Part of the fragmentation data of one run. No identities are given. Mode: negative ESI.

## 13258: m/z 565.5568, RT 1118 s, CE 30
59.0127/100.0|61.9540/3.6
88.1201/3.6|91.0210/6.7
181.8068/3.2|217.2359/3.0
280.0158/3.4|288.8643/4.9
340.8195/4.1|346.9725/4.3
381.3958/4.3|422.7963/3.5
481.4073/5.4|497.4593/4.5
512.8262/4.5|526.7072/3.9
535.5463/33.2|553.7867/3.9
565.5559/59.4

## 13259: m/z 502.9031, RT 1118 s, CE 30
58.0015/82.2|147.1054/88.3
213.0226/84.7|223.1573/86.5
231.1241/86.9|301.2414/91.1
325.2113/99.9|458.9505/85.5
496.3137/100.0

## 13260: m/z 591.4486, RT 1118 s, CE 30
59.0127/58.1|72.9019/52.2
76.9449/40.5|78.9401/41.9
308.0279/49.5|365.3696/45.1
523.5074/100.0|574.8583/56.8

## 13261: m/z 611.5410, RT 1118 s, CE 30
89.0833/14.4|91.0208/34.7
93.0167/73.6|112.0802/15.3
154.1652/14.2|212.7890/15.8
212.7989/100.0|381.4173/15.3
391.3470/13.3|472.3344/13.3
480.7657/14.7|519.5138/16.8

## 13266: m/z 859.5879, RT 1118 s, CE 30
77.0537/5.0|80.0854/5.1
100.9326/68.1|115.9197/100.0
116.9278/5.2|121.9687/5.2
158.9747/83.0|312.9265/5.6
320.9734/5.7|330.3525/6.2
346.4263/5.6|362.7947/6.0
412.8300/5.2|794.8890/6.0

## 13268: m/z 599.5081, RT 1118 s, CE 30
59.0841/64.0|64.9979/60.1
73.0619/62.4|81.8834/62.2
95.9755/71.5|109.0291/70.3
184.0772/72.7|240.1609/64.6
288.9415/68.2|381.0561/78.0
385.3358/77.0|527.0490/100.0

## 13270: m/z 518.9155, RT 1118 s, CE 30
61.9872/78.5|82.0746/77.1
187.8970/89.5|212.0772/93.8
249.7239/81.0|392.3442/93.5
408.0445/100.0|481.1940/86.7

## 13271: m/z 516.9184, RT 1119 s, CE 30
63.8959/76.7|176.8999/78.5
189.0474/69.7|270.3255/100.0
334.1237/86.9|420.7925/83.0
456.7292/92.1

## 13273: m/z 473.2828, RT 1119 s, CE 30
90.9879/3.2|121.9116/2.9
256.9517/4.0|473.2825/100.0

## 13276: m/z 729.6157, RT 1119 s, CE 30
74.0922/59.8|100.9325/62.8
179.8580/71.0|221.1190/69.9
256.1167/65.4|283.1145/69.3
566.6855/100.0|683.6092/92.7

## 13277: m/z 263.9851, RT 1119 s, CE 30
61.9873/3.9|81.9027/1.6
127.0920/1.6|128.0092/100.0
131.0854/1.5|162.2024/1.8
195.9851/2.2|195.9969/3.4
202.9671/1.8|211.9825/12.2

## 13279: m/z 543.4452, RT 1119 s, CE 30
91.0210/17.0|93.0001/15.6
106.8999/12.6|125.0207/12.8
126.0638/14.6|185.8078/14.8
212.9878/100.0|304.8401/14.7
408.4880/14.3|416.8439/15.9

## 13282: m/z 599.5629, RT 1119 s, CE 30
53.9953/54.9|91.0210/100.0
93.0732/54.7|101.0317/60.2
134.9246/64.1|184.8620/65.6
203.8803/58.3|221.9897/63.2
276.8509/67.3

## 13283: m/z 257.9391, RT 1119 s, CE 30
61.9892/1.4|76.1030/1.4
128.0092/20.9|145.9411/1.7
149.0103/1.1|171.9559/2.9
210.2564/2.4|210.2638/7.4
233.7580/1.4|257.9390/100.0

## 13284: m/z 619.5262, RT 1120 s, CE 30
150.9880/100.0|170.9883/41.5
172.1355/39.5|193.0607/40.0
193.1644/39.0|209.2504/43.8
209.8513/41.8|213.0252/37.7
349.3955/49.6|381.2943/49.8
404.3536/44.0|551.5404/95.3

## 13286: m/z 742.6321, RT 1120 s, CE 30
60.9531/6.5|61.9872/100.0
69.9129/6.7|89.8802/6.3
151.1065/6.2|171.9951/7.0
185.0567/5.5|188.9968/4.9
215.0629/5.4

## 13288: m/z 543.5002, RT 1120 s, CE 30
53.0644/69.9|77.9827/88.4
78.0342/74.9|91.0210/87.5
100.0908/89.2|101.9310/100.0
105.0488/71.4|144.9995/82.7
154.2024/77.7|236.1345/67.4
243.0806/70.2|435.6553/96.0

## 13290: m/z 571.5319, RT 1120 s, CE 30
69.0585/9.1|87.0407/8.5
91.0210/11.9|95.9434/8.4
134.8935/9.3|146.0963/7.4
210.9959/100.0|288.3029/10.0
380.7961/9.7|385.9222/9.1
529.1125/10.3

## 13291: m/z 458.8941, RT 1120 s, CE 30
77.0152/81.5|137.1231/83.0
218.2158/81.2|270.8789/87.5
304.8748/84.7|344.8769/94.4
381.2680/100.0

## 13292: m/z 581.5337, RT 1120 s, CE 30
56.0697/11.8|59.0127/13.4
74.9896/13.7|91.0211/100.0
99.0076/12.5|155.0798/10.6
211.1813/11.4|223.9912/12.5
241.8182/10.6|465.3540/11.7
537.8206/12.0|565.5012/79.6
581.5362/15.0

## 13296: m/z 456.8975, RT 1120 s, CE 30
62.0541/45.8|65.9823/48.9
73.0036/56.9|82.9660/45.8
91.0209/56.1|93.0166/100.0
102.1288/46.1|126.1514/47.4
131.8257/42.9|145.0273/49.3
172.8127/42.8|207.1625/44.5
208.1522/48.3|449.7803/45.9

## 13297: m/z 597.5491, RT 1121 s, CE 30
78.0576/8.0|81.0993/7.1
91.0209/27.2|98.1333/8.1
112.9844/8.1|115.0660/7.1
199.1537/8.1|210.8218/100.0
367.9510/9.0|381.2688/8.6
505.4993/17.3|590.8968/8.4
595.4196/7.6|597.5439/25.7

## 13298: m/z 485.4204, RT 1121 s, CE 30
91.0210/23.5|93.0166/43.8
102.0866/11.6|180.9048/10.7
210.7975/24.0|210.8167/47.0
210.8380/15.6|332.2487/10.8
378.0114/10.8|393.3745/11.6
399.3122/10.5|465.4120/14.9
485.4207/100.0

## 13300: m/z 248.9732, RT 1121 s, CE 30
112.9846/5.4|154.9729/0.8
248.9731/100.0

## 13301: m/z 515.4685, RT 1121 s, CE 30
212.2585/100.0|212.2711/40.1
239.9672/17.8|311.1694/35.0
419.4084/23.8

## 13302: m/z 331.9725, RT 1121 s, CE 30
56.0509/7.9|71.0741/6.6
106.9852/7.7|128.0092/100.0
129.8337/7.7|160.0938/7.0
162.1682/8.5|195.9965/12.8
210.8238/21.3|210.8365/73.8
217.9795/32.2|263.9722/10.6

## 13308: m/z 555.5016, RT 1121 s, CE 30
51.0743/3.0|91.0209/15.4
93.0167/44.1|189.8656/3.8
210.2591/6.9|210.2684/51.5
264.9628/3.0|293.2725/3.9
353.9574/3.1|363.1520/3.0
369.8418/3.4|381.2420/3.7
423.3387/3.3|463.4533/12.3
465.5285/3.2|535.4924/12.9
555.4976/100.0

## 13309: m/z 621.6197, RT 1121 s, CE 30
59.0127/100.0|86.0185/8.6
86.0301/10.4|91.0209/19.7
112.8517/9.9|119.9611/10.2
179.1827/9.9|213.1136/20.5
213.1261/45.4|237.0817/10.6
245.2901/9.8|247.8934/10.2
307.9413/9.6|388.1110/9.3
591.6074/35.2|602.0361/11.3
618.8944/12.8|621.6198/62.4

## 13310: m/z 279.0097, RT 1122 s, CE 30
102.0627/2.0|128.0092/100.0
213.0894/2.3|213.1120/4.1
215.1149/5.7|232.9244/6.5
243.1097/4.5|243.9087/2.1

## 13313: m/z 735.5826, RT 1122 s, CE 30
61.9872/99.7|155.8357/99.6
163.9909/88.6|172.2145/77.5
241.0484/91.2|304.0281/88.7
485.5069/100.0

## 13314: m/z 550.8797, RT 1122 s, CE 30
59.0127/100.0|89.1268/20.2
116.1157/19.8|116.8932/19.3
148.1296/21.9|163.9877/18.2
173.8344/20.9|295.3108/24.7
372.1038/22.4|482.4657/29.1
504.5526/23.1|521.5292/68.5

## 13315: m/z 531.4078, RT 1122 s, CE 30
133.0521/78.9|214.1770/87.8
235.0227/82.6|240.0274/78.7
241.9371/84.4|328.1078/89.9
328.1842/100.0|335.7617/80.3

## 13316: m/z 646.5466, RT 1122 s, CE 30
61.9873/100.0|64.0953/31.9
79.1053/33.3|94.0570/29.6
101.9121/29.9|102.9918/32.9
128.0093/35.1|149.8234/32.4
174.1107/31.8|174.2041/33.4
262.8275/30.2|393.4745/30.2
428.6544/37.8|557.2271/36.6
578.0582/41.7

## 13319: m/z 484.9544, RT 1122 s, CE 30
50.9893/6.5|70.9264/7.6
91.0211/14.5|93.0167/20.6
210.8347/100.0|239.9534/7.0
293.0562/7.0|352.6733/7.6
370.8013/8.1|393.3715/12.1
438.0067/8.2|456.6520/7.1

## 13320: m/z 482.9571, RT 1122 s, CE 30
58.0370/25.8|59.0128/100.0
75.0077/41.7|82.0072/26.8
91.0213/32.7|127.1434/22.8
154.8967/23.8|162.8573/24.6
318.0757/25.4|357.3167/23.9
416.2383/24.4|452.4551/27.1
463.3847/24.8|467.3936/32.1

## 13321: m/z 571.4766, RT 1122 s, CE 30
52.0242/73.6|53.0086/68.8
91.0209/100.0|146.9000/94.3
149.9464/69.5|240.1268/70.1
306.8194/73.3|556.9720/75.1

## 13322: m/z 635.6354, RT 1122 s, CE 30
59.0127/100.0|61.9874/20.8
79.0948/17.8|91.0210/29.3
133.8555/18.3|339.1899/16.9
591.6086/16.6|605.6261/30.7
635.6334/88.8

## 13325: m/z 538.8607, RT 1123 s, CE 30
59.0127/100.0|74.1038/11.0
75.0076/10.7|91.0211/26.4
92.1145/10.9|136.1355/12.3
157.1395/10.3|183.1245/12.6
249.8323/10.8|381.3316/10.9
410.1967/12.7|508.5180/49.9
523.4563/14.7

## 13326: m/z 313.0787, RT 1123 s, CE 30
59.0127/7.3|64.8975/4.3
71.8783/5.7|74.9897/5.9
91.0210/100.0|182.0727/4.2
242.2706/4.5

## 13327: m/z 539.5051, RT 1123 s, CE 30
51.0650/9.8|71.0704/9.1
72.0645/9.4|91.0211/52.2
108.1440/11.3|181.8761/12.2
230.0041/10.6|265.7774/10.2
305.8024/11.7|381.3086/14.0
523.4551/26.0|539.5049/100.0

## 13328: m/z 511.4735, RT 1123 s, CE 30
58.0380/8.9|59.0128/8.6
75.0077/10.9|83.8706/7.6
91.0210/37.5|92.1252/9.0
116.9917/8.1|131.1119/9.8
244.7435/9.6|294.7468/8.9
495.4232/32.3|511.4744/100.0

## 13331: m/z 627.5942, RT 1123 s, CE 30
55.0547/28.5|91.0209/36.6
93.0004/32.2|115.0914/28.6
116.9271/27.1|198.7825/28.3
212.1551/32.6|212.1640/100.0
212.1771/99.3|301.1175/27.7
346.1146/30.1|469.7770/31.7
482.3612/32.6|513.3765/30.9

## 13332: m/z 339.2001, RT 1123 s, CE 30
62.9786/1.6|128.9063/1.8
170.8204/1.9|211.0064/3.0
211.0251/20.4|255.0382/1.9
332.9093/1.9|339.1999/100.0

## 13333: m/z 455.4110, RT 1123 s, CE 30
59.0127/8.8|72.9922/6.1
75.0078/6.4|85.0287/5.2
91.0209/8.1|93.9241/5.8
94.9906/5.4|287.7514/4.8
310.9651/5.6|323.7072/5.7
325.1832/8.7|350.2432/6.3
439.3606/9.8|455.4103/100.0

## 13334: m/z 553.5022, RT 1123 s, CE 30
59.0127/9.4|91.0210/100.0
93.0003/11.7|461.4724/13.4
537.4713/59.1

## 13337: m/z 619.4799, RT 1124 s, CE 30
59.0127/31.7|73.0849/17.9
124.9556/15.5|150.9880/25.1
158.9429/15.0|212.7550/25.0
212.7674/100.0|352.6638/17.9
521.5306/20.6|532.3708/20.0
551.5402/45.1

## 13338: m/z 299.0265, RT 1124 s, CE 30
59.0129/6.1|78.0524/5.1
101.0955/5.1|150.9883/6.7
153.0238/5.0|172.0026/5.7
178.9484/4.7|260.1330/5.0
266.9657/7.3|282.9953/71.2
299.0264/100.0

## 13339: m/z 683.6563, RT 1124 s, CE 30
91.0209/10.9|210.2541/100.0
210.2671/46.1|225.9296/8.1
309.7441/9.4|361.0551/9.0
424.1331/9.1

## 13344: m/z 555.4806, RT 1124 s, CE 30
85.9639/7.5|86.0483/7.6
89.0623/7.3|91.0210/26.6
93.0166/100.0|258.9122/6.7
268.8442/6.9|270.2547/6.4
317.2430/7.5|369.9897/7.5
386.3090/8.1|463.4521/25.5
494.1309/8.9|535.4924/21.9

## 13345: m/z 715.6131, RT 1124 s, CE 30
68.9574/24.8|88.0961/25.9
100.9322/35.3|112.9846/100.0
128.0377/27.5|152.1478/31.5
166.9781/26.6|235.8658/29.7
292.8810/28.0|317.6924/33.9
457.1505/29.4|457.1926/28.5
466.3459/35.7|557.6364/30.5
618.6650/32.3|670.9752/31.6

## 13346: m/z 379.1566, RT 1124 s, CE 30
59.9458/3.7|79.0827/3.6
102.8744/4.6|110.9638/3.8
162.1454/5.2|174.9554/37.2
235.2590/4.2|291.2412/3.8
311.1690/100.0

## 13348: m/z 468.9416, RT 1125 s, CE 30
59.0127/19.2|95.9755/8.7
117.0285/9.7|117.1379/8.3
154.9948/9.3|162.1452/9.5
210.2443/100.0|210.2571/58.4
224.2332/9.1|238.1565/10.8
323.7424/9.6

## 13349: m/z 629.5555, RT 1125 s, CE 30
68.9623/100.0|92.8643/80.5
110.0272/80.5|138.0354/85.6
182.8313/92.3|235.0964/90.0
395.6579/88.7|459.4206/91.1

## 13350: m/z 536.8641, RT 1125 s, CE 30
59.0127/100.0|73.0562/20.5
150.8704/20.6|469.0637/23.5
507.5148/57.2

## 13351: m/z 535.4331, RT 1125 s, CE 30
85.9991/30.9|111.9791/35.3
154.1530/29.5|371.8767/32.1
467.4463/100.0

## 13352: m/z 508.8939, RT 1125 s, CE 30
59.0127/100.0|95.1000/10.4
191.0686/10.5|479.4831/40.6

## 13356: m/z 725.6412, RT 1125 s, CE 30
154.9465/100.0|241.1373/64.0
241.1580/61.6|252.8001/67.4
620.9003/80.2

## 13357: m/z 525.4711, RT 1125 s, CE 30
51.0482/6.8|59.0127/9.0
78.0817/7.2|91.0210/100.0
93.0002/14.9|143.0055/6.6
162.1628/7.7|196.9725/6.8
204.2510/7.1|244.0760/7.6
246.1376/7.8|296.3664/7.1
307.6746/7.7|329.2070/8.4
433.4411/7.7|509.4394/90.0

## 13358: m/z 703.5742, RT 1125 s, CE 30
74.9917/84.0|91.9679/100.0
115.9196/91.7|179.8912/77.1
196.7902/82.6|244.8895/91.1
349.9635/84.5|408.6596/84.6
600.9882/91.5|695.3772/85.7

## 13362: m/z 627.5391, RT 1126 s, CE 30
62.0719/98.8|66.9721/83.3
88.1010/93.7|91.0210/94.2
182.9904/85.5|259.0125/100.0
291.9555/94.7|442.1056/97.4

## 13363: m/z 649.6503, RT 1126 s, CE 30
59.0127/100.0|61.9873/12.8
91.0210/22.3|92.8978/14.0
107.8645/13.7|113.8866/12.9
136.9674/11.6|150.9884/13.2
213.1193/78.4|241.1028/12.7
307.1110/13.8|400.7899/11.6
453.2390/13.6|603.5007/15.1
619.6401/25.4|649.6502/43.0

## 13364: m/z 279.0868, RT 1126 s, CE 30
58.8897/2.4|79.9992/2.1
128.0092/100.0|158.1656/2.1
163.0605/1.9|164.8547/2.4
179.8156/2.2|213.1027/4.0
213.1237/2.5|215.1148/8.6
232.9247/6.1|236.9165/3.0
243.1103/4.7|248.2374/2.2

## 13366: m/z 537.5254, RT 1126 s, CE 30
59.0127/100.0|91.0210/5.5
108.8425/4.8|491.5194/7.6
493.4995/5.6|507.5145/49.8
537.5255/77.9

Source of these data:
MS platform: Thermo Q Exactive HF-X Orbitrap
Preparation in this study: Plasma fractionated by FPLC (Superose 6); lipids extracted with MTBE/methanol/water with SPLASH internal standard; reversed-phase C30 LC-MS, Q Exactive HF-X, polarity switching, 200-1400 m/z.
Sample: run type: pooled QC; method: reversed phase C30, polarity switching; chromatography: Reversed phase; Thermo Accucore C30 (150 x 2.1 mm, 2.6 µm); material: Blood (plasma); sample source: Plasma VLDL Fraction
Project: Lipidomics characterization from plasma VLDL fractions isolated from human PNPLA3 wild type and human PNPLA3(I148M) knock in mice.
